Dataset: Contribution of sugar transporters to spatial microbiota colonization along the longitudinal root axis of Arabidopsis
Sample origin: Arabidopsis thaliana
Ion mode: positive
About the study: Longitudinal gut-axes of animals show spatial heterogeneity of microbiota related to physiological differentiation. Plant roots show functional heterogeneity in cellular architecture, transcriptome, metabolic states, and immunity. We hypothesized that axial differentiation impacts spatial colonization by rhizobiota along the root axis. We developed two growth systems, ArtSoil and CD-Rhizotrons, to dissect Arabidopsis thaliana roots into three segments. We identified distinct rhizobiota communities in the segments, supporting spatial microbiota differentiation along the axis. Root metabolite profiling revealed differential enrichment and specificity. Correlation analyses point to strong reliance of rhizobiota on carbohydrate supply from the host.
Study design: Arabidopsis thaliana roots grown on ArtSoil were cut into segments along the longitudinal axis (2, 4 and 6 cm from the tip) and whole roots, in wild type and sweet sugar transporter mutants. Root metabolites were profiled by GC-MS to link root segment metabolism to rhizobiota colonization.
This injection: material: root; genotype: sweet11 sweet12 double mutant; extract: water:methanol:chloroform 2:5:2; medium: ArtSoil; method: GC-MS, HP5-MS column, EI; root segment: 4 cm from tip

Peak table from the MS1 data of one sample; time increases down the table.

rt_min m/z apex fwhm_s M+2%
20.11 367.3 1.6e3 2 -
20.11 296.2 1.5e3 2 -
20.11 185.1 4.7e3 2 -
20.13 165.0 1.4e3 5 -
20.33 221.1 3.7e3 2 -
20.33 295.0 2.0e3 2 26
20.38 97.0 1.8e3 15 -
20.46 399.2 1.5e3 2 -
20.49 253.9 1.4e3 21 -
20.49 85.0 1.5e3 5 -
20.51 242.0 2.3e3 2 -
20.52 361.1 3.3e3 2 23
20.52 314.1 2.2e3 2 -
20.53 451.1 1.3e3 2 -
20.53 259.0 1.6e3 2 -
20.54 355.1 2.1e3 3 -
20.54 348.1 1.7e3 2 -
20.57 82.0 1.7e3 3 -
20.57 121.0 1.6e3 2 -
20.57 99.0 1.3e3 2 -
20.57 70.1 9.0e3 2 -
20.57 71.1 8.6e3 2 -
20.57 113.1 4.9e3 2 -
20.57 143.1 4.1e3 1 -
20.57 84.1 4.1e3 2 -
20.57 98.0 3.8e3 2 -
20.57 139.0 3.3e3 2 28
20.57 166.1 2.5e3 2 -
20.57 125.0 2.1e3 2 -
20.57 157.0 2.0e3 4 -
20.57 85.0 2.0e3 3 -
20.57 158.1 1.9e3 2 -
20.57 315.1 1.7e3 2 -
20.57 67.0 1.7e3 5 -
20.58 83.1 6.2e3 2 -
20.58 97.0 4.0e3 2 -
20.58 297.2 2.6e3 2 -
20.58 111.0 1.8e3 2 -
20.58 184.0 1.6e3 2 -
20.58 243.0 1.5e3 2 -
